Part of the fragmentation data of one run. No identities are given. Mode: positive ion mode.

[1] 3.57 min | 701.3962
701.3937; 999 | 466.1129; 425 | 320.1473; 401 | 331.8794; 393 | 402.3172; 346 | 570.6791; 346 | 596.1734; 346 | 237.1200; 338 | 609.7457; 330 | 626.7030; 307 | 634.0137; 307 | 424.8862; 291 | 687.3766; 283 | 623.1083; 275

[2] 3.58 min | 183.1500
106.9620; 999 | 142.9833; 774 | 133.9786; 729 | 97.9932; 721 | 174.9795; 436 | 97.9558; 390 | 98.9747; 383 | 178.0016; 360 | 151.9883; 353 | 115.9674; 346 | 134.9779; 346 | 133.9585; 323 | 154.9846; 323 | 170.9578; 308

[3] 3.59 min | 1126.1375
205.1293; 999 | 930.5729; 184 | 971.1539; 158 | 813.8447; 143 | 884.6600; 140 | 922.8228; 129 | 206.1288; 103 | 64.8961; 95 | 202.0571; 95 | 611.8846; 88 | 1030.7704; 84 | 881.9341; 70 | 162.8850; 55 | 993.1758; 55

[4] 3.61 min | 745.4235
745.4190; 999 | 658.7056; 173 | 604.7036; 165 | 437.2006; 153 | 523.8181; 149 | 627.7702; 145 | 666.8317; 132 | 616.7064; 124 | 502.2668; 120 | 599.1406; 91

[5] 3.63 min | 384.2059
384.2042; 999 | 212.9202; 389 | 122.0619; 368 | 209.2272; 340 | 195.1008; 333 | 254.0298; 312 | 324.4001; 312 | 233.9060; 305 | 325.9459; 305 | 363.2291; 305 | 330.3812; 298 | 292.9532; 291 | 112.0578; 284 | 330.2800; 284

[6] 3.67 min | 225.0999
174.9834; 999 | 138.9637; 783 | 192.9573; 760 | 122.9689; 716 | 156.9716; 671 | 120.9503; 611 | 104.9544; 604 | 184.9672; 581 | 218.9583; 447 | 157.9750; 410 | 191.9409; 403 | 140.9626; 336 | 134.9454; 328 | 149.0235; 328

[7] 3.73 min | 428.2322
428.2322; 999 | 146.0928; 249 | 319.9229; 245 | 328.9182; 245 | 177.1056; 215 | 323.8839; 207 | 370.8791; 202 | 196.0852; 194 | 354.8668; 190 | 379.8791; 185 | 290.8900; 181 | 344.8706; 177 | 417.8879; 177 | 382.2630; 169

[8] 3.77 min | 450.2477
447.9573; 999 | 339.8987; 855 | 271.1283; 840 | 414.8479; 796 | 341.1796; 753 | 386.8618; 681 | 318.9099; 666 | 399.8912; 652 | 447.2167; 638 | 370.2114; 623 | 404.8984; 623 | 374.9065; 594 | 396.1810; 594 | 392.0941; 579

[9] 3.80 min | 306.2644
244.2241; 999 | 146.1146; 770 | 152.9633; 635 | 244.2665; 624 | 189.9320; 593 | 127.0315; 510 | 256.0435; 510 | 291.2365; 479 | 269.9214; 468 | 105.0727; 458 | 235.0054; 458 | 156.1754; 437 | 245.2217; 437 | 248.1394; 427

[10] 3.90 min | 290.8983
229.2479; 999 | 272.2497; 943 | 220.9081; 916 | 238.9151; 916 | 228.2329; 860 | 158.9992; 846 | 258.9094; 832 | 272.9735; 735 | 106.0904; 708 | 229.0311; 708 | 166.1118; 680 | 289.2542; 680 | 234.9548; 666 | 244.9517; 666

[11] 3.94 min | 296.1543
168.1737; 999 | 133.9768; 379 | 222.1366; 321 | 239.9430; 321 | 125.1354; 316 | 247.0846; 316 | 95.0834; 310 | 229.0822; 281 | 272.9524; 281 | 278.9093; 276 | 100.1112; 270 | 174.9787; 270 | 186.9205; 270 | 133.0621; 253

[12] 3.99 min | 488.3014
424.8619; 999 | 367.0612; 954 | 446.8658; 954 | 264.1653; 790 | 365.8580; 760 | 428.8484; 760 | 99.0039; 745 | 360.4040; 686 | 360.8601; 641 | 366.8478; 641 | 448.8716; 626 | 328.8934; 611 | 374.9569; 582 | 394.8444; 582

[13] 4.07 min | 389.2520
389.2531; 999 | 149.0221; 666 | 163.1109; 500 | 277.9037; 416 | 330.4027; 416 | 195.0729; 386 | 237.8679; 379 | 256.9353; 379 | 387.2533; 371 | 335.7605; 356 | 327.8877; 340 | 184.0951; 325 | 328.3128; 310 | 332.8621; 310

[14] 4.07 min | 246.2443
102.0929; 999 | 209.9496; 612 | 221.9169; 601 | 109.0629; 559 | 115.9672; 559 | 207.9859; 537 | 109.1044; 526 | 194.9060; 516 | 161.0849; 494 | 106.0862; 473 | 212.9214; 473 | 124.9884; 451 | 132.0452; 451 | 97.9911; 430

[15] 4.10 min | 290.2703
228.2326; 999 | 105.0685; 644 | 131.0074; 601 | 231.9297; 548 | 216.9409; 526 | 212.9983; 505 | 234.9473; 494 | 260.9133; 494 | 271.1905; 462 | 144.9603; 440 | 204.9481; 440 | 195.9070; 430 | 238.8842; 419 | 264.9253; 408

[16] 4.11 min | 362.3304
300.2865; 999 | 271.9050; 371 | 250.8882; 365 | 300.8834; 346 | 205.1674; 340 | 264.9026; 333 | 60.0735; 327 | 211.0319; 314 | 329.8857; 314 | 173.1313; 307 | 244.8852; 307 | 290.9016; 301 | 252.1247; 295 | 278.8559; 282

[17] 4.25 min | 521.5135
498.4908; 999 | 451.4895; 786 | 368.9575; 611 | 424.4749; 582 | 507.5143; 562 | 337.2529; 524 | 396.8546; 495 | 510.9914; 466 | 219.0496; 456 | 312.2500; 456 | 498.5510; 427 | 311.0912; 417 | 295.0916; 407 | 467.3808; 398

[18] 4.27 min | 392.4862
232.0140; 999 | 231.0169; 968 | 278.8853; 853 | 285.9484; 645 | 286.9010; 614 | 352.3647; 614 | 230.0141; 583 | 149.0268; 562 | 207.0978; 552 | 121.0202; 541 | 177.1189; 541 | 150.0255; 531 | 348.9382; 489 | 199.9110; 479

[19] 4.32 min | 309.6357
294.9198; 999 | 276.9132; 488 | 236.9700; 473 | 251.9354; 473 | 169.0522; 465 | 248.9201; 442 | 225.9024; 397 | 244.1297; 381 | 260.9778; 381 | 268.9177; 381 | 270.9157; 359 | 267.2192; 351 | 225.2422; 343 | 142.0607; 336

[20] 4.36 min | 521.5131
498.5019; 999 | 499.4971; 659 | 350.0873; 615 | 433.1460; 615 | 303.0505; 593 | 480.4696; 593 | 140.0481; 571 | 461.4953; 538 | 433.5021; 527 | 443.0121; 516 | 501.1565; 516 | 381.8357; 505 | 451.4915; 505 | 496.7936; 505

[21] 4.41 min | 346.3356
284.2912; 999 | 244.1325; 348 | 261.9198; 275 | 102.0909; 264 | 230.7891; 264 | 266.2802; 258 | 301.9780; 253 | 267.2190; 247 | 270.8336; 247 | 307.8718; 247 | 101.0566; 241 | 105.0868; 241 | 182.0201; 230 | 201.0882; 225

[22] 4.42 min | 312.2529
276.9072; 999 | 294.9179; 631 | 258.8950; 614 | 261.9230; 596 | 153.0738; 552 | 259.9014; 508 | 269.9206; 491 | 231.8903; 473 | 279.1060; 473 | 286.9044; 473 | 164.1386; 464 | 246.8969; 447 | 113.9711; 438 | 268.2995; 430

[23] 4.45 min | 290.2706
228.2293; 999 | 290.2723; 370 | 150.1084; 291 | 234.9443; 267 | 192.9673; 195 | 212.9142; 192 | 88.0746; 188 | 163.1439; 188 | 157.1686; 181 | 194.0242; 181 | 197.8886; 178 | 230.9282; 178 | 158.9214; 175 | 240.8990; 164

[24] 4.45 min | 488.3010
488.2956; 999 | 413.2645; 103 | 470.2869; 95 | 428.8553; 92 | 368.8858; 84 | 314.8489; 79 | 453.2941; 79 | 392.8428; 78 | 485.2684; 76 | 398.0796; 74 | 130.0553; 72 | 229.0701; 72 | 360.3622; 72 | 350.8804; 68

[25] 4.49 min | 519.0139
451.4992; 999 | 498.5038; 598 | 507.4993; 585 | 442.5058; 388 | 409.1681; 344 | 517.1694; 337 | 425.8174; 312 | 443.4854; 312 | 360.9742; 305 | 428.1395; 305 | 501.2502; 305 | 453.9975; 299 | 261.0443; 286 | 321.8792; 286

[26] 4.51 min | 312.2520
258.8984; 999 | 295.9144; 647 | 235.9179; 601 | 246.0352; 601 | 131.0895; 555 | 269.9017; 537 | 195.0201; 444 | 258.1994; 444 | 198.0930; 426 | 190.0964; 416 | 220.9228; 416 | 179.0353; 407 | 232.8850; 407 | 174.8946; 379

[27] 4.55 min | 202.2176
122.9462; 999 | 176.9782; 808 | 138.9628; 765 | 156.9792; 733 | 154.9572; 595 | 116.0037; 574 | 140.9569; 574 | 150.9918; 542 | 128.9373; 531 | 174.9840; 521 | 101.9484; 457 | 139.9587; 457 | 104.9585; 436 | 120.9512; 404

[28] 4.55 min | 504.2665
376.8192; 999 | 413.8524; 949 | 380.8181; 866 | 414.8484; 866 | 341.1577; 833 | 378.8722; 816 | 468.2237; 800 | 130.0780; 783 | 388.8989; 766 | 267.9251; 749 | 384.3076; 749 | 180.0933; 716 | 295.1939; 716 | 343.8411; 716

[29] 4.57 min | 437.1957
437.1943; 999 | 383.9569; 294 | 362.8435; 266 | 169.0005; 250 | 254.2136; 250 | 297.1245; 250 | 358.1306; 250 | 334.8501; 244 | 268.1206; 239 | 318.8711; 239 | 323.9272; 239 | 182.1572; 233 | 230.9344; 233 | 223.0684; 228

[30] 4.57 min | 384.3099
384.3065; 999 | 278.8661; 451 | 196.2191; 428 | 222.9140; 413 | 327.8733; 398 | 287.1371; 390 | 243.7445; 376 | 199.0264; 368 | 282.0471; 360 | 320.9059; 360 | 354.8597; 360 | 297.9582; 353 | 135.1142; 346 | 283.9208; 346

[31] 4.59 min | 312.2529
294.9141; 999 | 232.2087; 949 | 298.8894; 487 | 246.8752; 429 | 235.9210; 413 | 278.9060; 413 | 117.9938; 388 | 198.0063; 388 | 269.9214; 388 | 198.9843; 371 | 246.9971; 371 | 263.7420; 371 | 252.9088; 363 | 100.1092; 347

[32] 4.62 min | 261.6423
214.2156; 999 | 143.9921; 947 | 236.9494; 756 | 218.9334; 739 | 118.0844; 617 | 228.9224; 599 | 226.9231; 582 | 200.9275; 573 | 178.1208; 487 | 158.0250; 434 | 106.0883; 426 | 128.9440; 426 | 231.0975; 426 | 254.9528; 417

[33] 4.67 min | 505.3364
505.3330; 999 | 372.3537; 117 | 321.0981; 109 | 348.8640; 102 | 408.0382; 100 | 310.8860; 95 | 455.8724; 95 | 456.8327; 92 | 394.8599; 88 | 102.0539; 87 | 446.7626; 87 | 494.2478; 87 | 240.9206; 80 | 382.9247; 80

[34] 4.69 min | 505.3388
505.3329; 999 | 503.3179; 130 | 486.2403; 107 | 333.8858; 94 | 336.9091; 91 | 235.1270; 88 | 325.1522; 86 | 422.2455; 80 | 446.5478; 77 | 468.7914; 77 | 139.0306; 76 | 459.8172; 74 | 124.1205; 73 | 321.8967; 73

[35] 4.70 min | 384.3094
384.3112; 999 | 344.1653; 366 | 224.8898; 331 | 267.9867; 320 | 313.2133; 320 | 313.0654; 302 | 336.8707; 285 | 314.8875; 273 | 281.9064; 267 | 304.1141; 261 | 121.1011; 256 | 332.2202; 256 | 234.1399; 250 | 318.9026; 250

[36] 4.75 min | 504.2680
504.2629; 999 | 486.2513; 79 | 212.1342; 60 | 421.7964; 59 | 495.2652; 55 | 502.3148; 55 | 330.1785; 52 | 435.2223; 52 | 474.2076; 50 | 394.0658; 46 | 437.2537; 46 | 422.0619; 42 | 402.2612; 41 | 141.0478; 40

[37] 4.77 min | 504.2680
504.2643; 999 | 486.2570; 130 | 350.8639; 119 | 365.2681; 98 | 394.8478; 96 | 422.2539; 94 | 374.9102; 92 | 443.1626; 92 | 332.0133; 90 | 412.9261; 89 | 502.5465; 87 | 347.9061; 83 | 454.3066; 83 | 502.4529; 82

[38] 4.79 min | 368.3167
96.0945; 999 | 171.1168; 866 | 211.9516; 850 | 343.6822; 850 | 312.8896; 799 | 260.0529; 783 | 325.1415; 766 | 300.9109; 749 | 345.2363; 749 | 323.1398; 733 | 309.9203; 716 | 275.1384; 633 | 283.0565; 616 | 319.0270; 616

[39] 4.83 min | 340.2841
340.2808; 999 | 121.0684; 311 | 285.9147; 297 | 250.9795; 293 | 237.0984; 288 | 199.0318; 283 | 244.9329; 274 | 235.2278; 223 | 275.8549; 223 | 282.9394; 209 | 296.9117; 209 | 260.9165; 205 | 130.9960; 200 | 234.8954; 200

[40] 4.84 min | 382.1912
89.0104; 999 | 95.0892; 804 | 271.1348; 682 | 237.8984; 658 | 286.9515; 634 | 359.2641; 634 | 128.0061; 621 | 251.9668; 621 | 326.2544; 609 | 350.8654; 609 | 263.0832; 597 | 295.1945; 597 | 331.2146; 597 | 260.9101; 524

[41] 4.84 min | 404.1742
344.3188; 999 | 122.0090; 737 | 246.9937; 724 | 293.8693; 724 | 237.0800; 674 | 300.2921; 674 | 381.3537; 637 | 222.0801; 612 | 317.8735; 599 | 161.0723; 587 | 310.8805; 575 | 335.2029; 575 | 165.1467; 562 | 176.1276; 562

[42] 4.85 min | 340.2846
340.2856; 999 | 313.1996; 244 | 179.8719; 240 | 272.2661; 240 | 256.9034; 232 | 272.8867; 210 | 328.7887; 210 | 329.8896; 206 | 243.9463; 201 | 222.9377; 197 | 132.9841; 193 | 217.0788; 189 | 83.9559; 184 | 228.9046; 184

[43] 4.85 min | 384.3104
384.3052; 999 | 341.2386; 219 | 279.0587; 215 | 308.9059; 212 | 144.0805; 192 | 170.9583; 180 | 296.8708; 168 | 308.1234; 165 | 371.9663; 165 | 217.0846; 161 | 213.1000; 157 | 230.9253; 157 | 327.2433; 157 | 359.3096; 153

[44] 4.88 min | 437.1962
437.1936; 999 | 416.8562; 277 | 298.3050; 228 | 367.8731; 221 | 303.1150; 204 | 293.8934; 197 | 280.7358; 194 | 311.8599; 194 | 328.3251; 173 | 347.1833; 162 | 385.0957; 156 | 154.0499; 152 | 378.8683; 152 | 104.9463; 149

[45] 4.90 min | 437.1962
437.1904; 999 | 330.1531; 217 | 378.8718; 207 | 326.8654; 203 | 331.3794; 189 | 329.8893; 182 | 110.0831; 179 | 347.8986; 175 | 328.3125; 172 | 375.2030; 172 | 383.0334; 172 | 213.0157; 168 | 396.2125; 165 | 157.1062; 161

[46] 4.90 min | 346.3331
284.2933; 999 | 346.3371; 225 | 285.2952; 169 | 187.0237; 161 | 173.0292; 158 | 328.3145; 143 | 281.2224; 123 | 253.8931; 120 | 269.9342; 120 | 114.0901; 118 | 150.1132; 115 | 198.9308; 112 | 87.0584; 110 | 234.0426; 110

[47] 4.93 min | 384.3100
384.3067; 999 | 301.3663; 154 | 299.9007; 132 | 252.2793; 124 | 306.8918; 119 | 219.0758; 115 | 290.8899; 113 | 332.0674; 113 | 158.9739; 111 | 309.8991; 111 | 154.0596; 102 | 346.9012; 102 | 154.9496; 100 | 250.1042; 98

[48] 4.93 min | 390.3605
328.3252; 999 | 328.8856; 553 | 390.3575; 517 | 299.1847; 510 | 284.2867; 489 | 329.3301; 432 | 132.1138; 425 | 290.8933; 418 | 211.0664; 397 | 293.7430; 376 | 312.8965; 376 | 80.9596; 369 | 285.0509; 361 | 285.2860; 347

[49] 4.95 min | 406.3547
300.2897; 999 | 301.2964; 527 | 300.9145; 383 | 231.9358; 333 | 344.3173; 283 | 264.2751; 278 | 272.2550; 278 | 342.3968; 266 | 296.2548; 261 | 323.9343; 255 | 285.1519; 250 | 293.0109; 244 | 364.9073; 244 | 158.1025; 239

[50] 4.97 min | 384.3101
384.3094; 999 | 121.0007; 263 | 287.9096; 263 | 337.1325; 258 | 155.0886; 253 | 251.8535; 253 | 254.8832; 220 | 278.8662; 220 | 317.0447; 215 | 120.0857; 205 | 331.2169; 205 | 227.1778; 201 | 262.1584; 191 | 295.1907; 191

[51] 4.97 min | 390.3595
328.3240; 999 | 390.3556; 826 | 149.0237; 467 | 146.1218; 374 | 358.8764; 230 | 372.8878; 223 | 288.1324; 194 | 331.0106; 190 | 343.2404; 190 | 271.9644; 187 | 267.9677; 176 | 285.2950; 172 | 191.0520; 165 | 266.2838; 165

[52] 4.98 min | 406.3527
406.3523; 999 | 300.2893; 539 | 196.8968; 507 | 296.2584; 500 | 344.3142; 460 | 232.9367; 453 | 248.9296; 453 | 117.1118; 421 | 294.8764; 398 | 228.0660; 382 | 324.8875; 382 | 361.1029; 367 | 114.0924; 351 | 345.3181; 351

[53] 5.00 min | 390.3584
328.3162; 999 | 287.1530; 784 | 390.3560; 677 | 284.2925; 512 | 288.0245; 471 | 132.1059; 462 | 258.2668; 454 | 268.9618; 446 | 261.0070; 429 | 319.8880; 421 | 225.0186; 396 | 329.3303; 396 | 111.0411; 388 | 185.0519; 388

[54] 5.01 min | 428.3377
428.3329; 999 | 392.8947; 194 | 370.3421; 190 | 298.2676; 186 | 310.9232; 186 | 352.8696; 186 | 155.0293; 182 | 364.8623; 179 | 370.8782; 179 | 116.0810; 175 | 318.8967; 175 | 388.8798; 167 | 235.8968; 163 | 364.9159; 160

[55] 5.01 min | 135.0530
98.9841; 999 | 97.9893; 980 | 120.0880; 962 | 121.1036; 754 | 122.0796; 170

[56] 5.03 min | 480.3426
318.2987; 999 | 297.3374; 539 | 184.1223; 530 | 417.8928; 513 | 416.3695; 495 | 415.0555; 477 | 229.0479; 460 | 300.2888; 451 | 282.2808; 433 | 463.2794; 416 | 156.0686; 407 | 340.8459; 407 | 404.8510; 407 | 222.2228; 398

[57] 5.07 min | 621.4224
621.4298; 999 | 371.6979; 500 | 457.4240; 465 | 481.1414; 431 | 340.2784; 413 | 226.9559; 396 | 159.0920; 388 | 377.1939; 379 | 486.9570; 379 | 560.8061; 379 | 296.2626; 370 | 402.1617; 362 | 444.2858; 362 | 451.8345; 362

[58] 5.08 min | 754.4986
340.2795; 999 | 341.2841; 422 | 437.1866; 343 | 275.2905; 249 | 225.1616; 239 | 364.0948; 224 | 502.2526; 224 | 274.0280; 214 | 342.2984; 214 | 566.5625; 204 | 425.3374; 194 | 644.1101; 194 | 424.1323; 189 | 439.1942; 179

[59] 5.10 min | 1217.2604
296.2553; 999 | 298.2606; 245 | 232.8669; 224 | 997.5181; 191 | 1051.4860; 188 | 297.9481; 151 | 978.3821; 145 | 297.2582; 142 | 144.0090; 127 | 950.0101; 112 | 437.2001; 109 | 352.1337; 106 | 1002.8837; 106 | 290.7141; 103

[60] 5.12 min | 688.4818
274.2746; 999 | 174.9788; 259 | 413.2581; 254 | 184.0655; 241 | 276.2750; 223 | 106.0864; 219 | 320.8561; 214 | 413.2865; 210 | 592.7696; 205 | 201.7603; 196 | 298.2777; 196 | 463.1765; 196 | 475.9683; 183 | 274.3279; 178

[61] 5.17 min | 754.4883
340.2809; 999 | 437.1977; 226 | 341.2870; 197 | 438.1913; 83 | 639.7664; 61 | 541.8739; 59 | 557.7723; 58 | 436.9754; 54 | 518.7947; 54 | 488.8242; 53 | 340.1960; 52 | 552.8042; 52 | 656.2057; 52 | 672.6988; 52

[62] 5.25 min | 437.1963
437.1925; 999 | 303.1178; 151 | 372.3461; 118 | 331.2108; 89 | 435.2058; 82 | 147.0561; 74 | 317.1507; 71 | 333.7480; 69 | 241.2696; 68 | 250.9482; 68 | 314.8525; 65 | 307.1779; 64 | 325.2817; 57 | 419.1292; 57

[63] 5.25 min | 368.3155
368.3113; 999 | 252.9307; 221 | 351.2494; 217 | 229.1725; 212 | 83.0889; 208 | 215.1460; 208 | 286.8540; 199 | 238.2545; 194 | 263.0898; 190 | 321.1409; 185 | 240.1649; 181 | 303.1163; 181 | 318.1965; 172 | 243.1361; 167

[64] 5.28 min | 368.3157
306.3801; 999 | 110.9781; 904 | 283.1370; 904 | 141.0479; 867 | 226.1564; 867 | 342.3931; 867 | 244.1047; 848 | 276.0103; 792 | 323.2258; 773 | 328.3703; 754 | 267.9186; 716 | 305.8755; 716 | 325.1955; 659 | 349.3583; 622

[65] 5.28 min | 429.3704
116.0704; 999 | 429.3677; 745 | 119.0840; 508 | 370.2955; 455 | 257.1584; 349 | 351.3165; 337 | 354.9457; 337 | 285.9081; 325 | 325.9025; 319 | 389.8368; 313 | 394.8362; 307 | 295.1938; 301 | 306.2791; 301 | 125.8751; 296

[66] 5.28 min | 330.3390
270.2855; 999 | 312.3214; 944 | 294.9137; 810 | 229.1093; 742 | 300.9076; 715 | 160.9740; 702 | 270.9254; 675 | 206.9318; 648 | 248.1392; 648 | 282.9061; 648 | 224.1598; 621 | 198.2273; 594 | 247.1314; 594 | 250.2460; 580

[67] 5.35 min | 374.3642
312.3244; 999 | 313.3284; 572 | 374.3604; 399 | 354.3347; 385 | 122.0201; 263 | 106.0904; 253 | 288.8990; 253 | 319.8769; 249 | 290.8733; 244 | 231.7360; 239 | 355.3393; 225 | 155.0043; 220 | 356.8877; 220 | 231.1187; 216

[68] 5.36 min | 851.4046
437.1910; 999 | 438.1995; 389 | 353.6765; 170 | 409.1399; 170 | 441.2097; 170 | 695.7664; 170 | 724.6689; 135 | 756.9697; 135 | 244.9880; 132 | 235.0846; 129 | 364.8427; 125 | 184.0680; 119 | 407.2030; 116 | 672.8532; 116

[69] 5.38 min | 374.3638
312.3245; 999 | 374.3683; 779 | 284.2996; 420 | 359.8679; 400 | 236.9455; 393 | 354.8816; 379 | 207.1694; 372 | 295.1871; 365 | 230.2246; 358 | 313.3352; 351 | 125.1087; 331 | 318.8639; 324 | 356.3524; 317 | 336.8840; 310

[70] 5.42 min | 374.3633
312.3258; 999 | 374.3685; 531 | 313.3284; 517 | 273.8602; 503 | 356.3600; 347 | 284.3039; 340 | 293.1643; 326 | 171.0806; 312 | 336.8794; 312 | 162.1116; 298 | 269.2585; 298 | 356.8746; 298 | 206.9892; 290 | 243.0866; 283

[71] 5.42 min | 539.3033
184.0745; 999 | 322.8864; 414 | 280.8659; 378 | 149.1343; 347 | 395.9873; 335 | 481.2287; 335 | 521.3484; 335 | 369.8596; 323 | 441.3278; 311 | 451.4848; 311 | 495.1904; 311 | 146.9814; 305 | 255.2135; 305 | 459.3446; 305

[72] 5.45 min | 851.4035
437.1933; 999 | 438.1951; 305 | 439.2006; 106 | 807.9928; 78 | 104.1073; 71 | 733.6862; 70 | 605.3234; 67 | 586.3024; 65 | 286.0358; 61 | 302.2995; 59 | 751.6597; 59 | 161.0168; 57 | 304.2114; 54 | 593.2677; 53

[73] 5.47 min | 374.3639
374.3594; 999 | 312.3235; 820 | 313.3292; 361 | 356.2919; 209 | 356.3486; 192 | 88.0876; 179 | 102.0920; 179 | 243.8622; 179 | 336.9019; 172 | 338.8945; 172 | 161.9570; 169 | 147.0318; 162 | 183.9869; 162 | 101.0726; 159

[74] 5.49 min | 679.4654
679.4578; 999 | 437.1882; 284 | 350.8691; 82 | 100.9946; 78 | 391.8145; 78 | 506.7689; 74 | 266.1277; 73 | 536.7510; 73 | 368.3194; 70 | 392.2713; 70 | 527.1589; 66 | 546.4993; 65 | 145.0441; 64 | 184.0680; 64

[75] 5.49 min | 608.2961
585.2703; 999 | 603.2859; 976 | 586.2814; 617 | 339.8583; 437 | 256.8682; 429 | 120.0965; 390 | 325.2819; 359 | 481.2239; 359 | 585.4504; 359 | 531.2310; 351 | 588.2883; 351 | 142.9320; 343 | 422.4542; 343 | 456.1017; 343

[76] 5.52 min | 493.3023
491.2629; 999 | 184.0723; 963 | 313.1159; 467 | 431.2080; 426 | 140.9840; 378 | 60.9491; 367 | 232.0144; 360 | 288.9191; 331 | 175.1417; 319 | 398.2302; 319 | 269.0003; 301 | 271.2111; 301 | 257.1200; 296 | 314.9970; 296

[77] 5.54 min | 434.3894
135.0808; 999 | 324.2816; 957 | 328.3148; 797 | 342.6616; 797 | 129.0516; 606 | 166.0501; 564 | 351.1187; 564 | 239.0871; 553 | 338.3016; 553 | 422.1679; 542 | 171.1194; 532 | 375.1528; 532 | 203.1779; 521 | 222.1215; 521

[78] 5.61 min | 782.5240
368.3126; 999 | 369.3134; 287 | 437.1903; 240 | 184.0697; 137 | 369.3773; 71 | 473.9865; 63 | 475.9111; 62 | 189.8687; 60 | 374.8485; 60 | 484.9571; 58 | 196.9467; 56 | 366.2304; 53 | 542.8506; 53 | 366.9959; 52

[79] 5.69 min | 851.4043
437.1922; 999 | 438.1887; 642 | 439.1928; 194 | 458.8756; 147 | 721.7271; 129 | 135.0078; 126 | 340.2912; 123 | 517.3141; 123 | 701.3124; 123 | 330.3448; 113 | 303.2791; 102 | 406.9663; 97 | 768.1192; 97 | 441.3768; 92

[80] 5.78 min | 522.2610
184.0725; 999 | 481.2268; 480 | 142.9403; 393 | 479.2129; 353 | 381.2370; 310 | 120.9645; 270 | 471.2159; 210 | 185.0725; 206 | 332.1988; 203 | 465.8215; 190 | 384.9869; 186 | 110.9992; 183 | 136.1219; 183 | 157.1015; 170

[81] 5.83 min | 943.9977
943.9927; 999 | 449.9852; 536 | 856.9516; 518 | 104.1025; 436 | 662.1862; 409 | 841.7012; 409 | 575.7419; 400 | 529.2214; 372 | 768.7599; 363 | 257.2195; 354 | 942.1739; 354 | 438.8614; 345 | 563.2588; 336 | 437.1971; 327

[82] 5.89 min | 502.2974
361.2751; 999 | 228.2318; 940 | 331.2638; 558 | 146.9789; 492 | 291.9225; 485 | 445.2320; 455 | 221.9676; 411 | 326.1181; 404 | 133.1218; 397 | 142.0275; 397 | 352.3090; 389 | 155.0117; 375 | 184.0741; 375 | 239.0658; 375

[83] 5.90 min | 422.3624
422.3591; 999 | 420.3876; 668 | 184.0735; 411 | 419.3832; 405 | 314.3270; 308 | 256.2917; 303 | 392.8075; 303 | 302.9295; 280 | 354.8821; 280 | 385.9940; 280 | 155.0192; 268 | 309.1787; 268 | 357.3518; 263 | 358.3979; 263

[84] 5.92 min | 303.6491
139.0331; 999 | 220.1016; 914 | 227.1385; 799 | 112.9902; 785 | 177.0289; 785 | 214.9068; 757 | 274.9637; 728 | 278.0793; 700 | 192.9562; 642 | 140.9132; 628 | 108.0889; 614 | 181.0260; 614 | 193.1027; 614 | 205.0876; 614

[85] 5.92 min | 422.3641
422.3614; 999 | 357.3575; 774 | 261.9167; 532 | 259.1269; 524 | 184.0680; 451 | 200.9360; 443 | 355.8718; 435 | 420.0050; 435 | 384.8557; 419 | 298.1091; 411 | 237.0831; 403 | 135.1210; 395 | 420.3389; 395 | 349.2318; 387

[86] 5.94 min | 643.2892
283.0185; 999 | 463.2157; 284 | 184.0815; 216 | 284.0414; 216 | 643.2841; 216 | 271.2791; 205 | 361.2748; 201 | 189.0940; 198 | 601.2933; 198 | 378.3206; 194 | 118.0758; 187 | 175.1497; 183 | 356.0970; 180 | 453.7982; 180

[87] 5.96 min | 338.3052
247.1182; 999 | 265.1713; 514 | 185.0731; 495 | 160.9941; 486 | 211.1157; 486 | 48.0771; 448 | 310.8384; 439 | 159.1170; 401 | 159.9636; 392 | 165.0215; 392 | 186.9884; 392 | 211.0966; 383 | 271.1086; 383 | 329.8677; 373

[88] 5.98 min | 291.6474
249.1830; 999 | 278.0725; 617 | 109.1169; 401 | 251.9246; 401 | 274.9438; 356 | 199.0036; 344 | 124.9951; 325 | 223.9185; 325 | 234.9502; 312 | 177.0923; 305 | 162.9370; 299 | 184.0748; 299 | 136.9373; 293 | 209.9468; 286

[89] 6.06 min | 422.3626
422.3589; 999 | 420.3429; 563 | 357.3526; 239 | 341.2346; 142 | 222.1832; 140 | 419.3965; 130 | 166.1271; 122 | 319.9514; 113 | 252.2690; 105 | 210.0622; 103 | 184.0788; 101 | 358.3587; 101 | 132.1024; 99 | 235.0662; 99

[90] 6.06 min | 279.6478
224.1270; 999 | 149.0249; 813 | 175.1181; 743 | 113.0007; 732 | 209.0832; 720 | 228.9737; 720 | 134.9431; 697 | 130.9414; 651 | 277.2805; 593 | 135.9430; 581 | 152.9483; 581 | 260.0723; 581 | 162.9474; 546 | 168.0296; 546

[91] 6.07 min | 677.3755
677.3688; 999 | 396.3462; 219 | 352.3199; 188 | 610.2612; 174 | 150.9429; 154 | 462.8848; 145 | 465.9581; 145 | 439.1439; 134 | 430.8680; 128 | 107.9958; 125 | 161.1102; 125 | 645.9130; 125 | 247.2408; 122 | 422.3602; 120

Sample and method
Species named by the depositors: Bryozoan and Tunicates
Acquired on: maXis
Study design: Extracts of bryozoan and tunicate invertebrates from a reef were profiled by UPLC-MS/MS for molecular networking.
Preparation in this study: Invertebrate extracts analysed by UPLC-MS/MS on a maXis instrument.
Method: UPLC-MS/MS, maXis
Material: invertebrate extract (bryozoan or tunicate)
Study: Moorea Reef Invertebrate Interactions UPLC MS/MS
Tags: SILAC, Yeast
Accession: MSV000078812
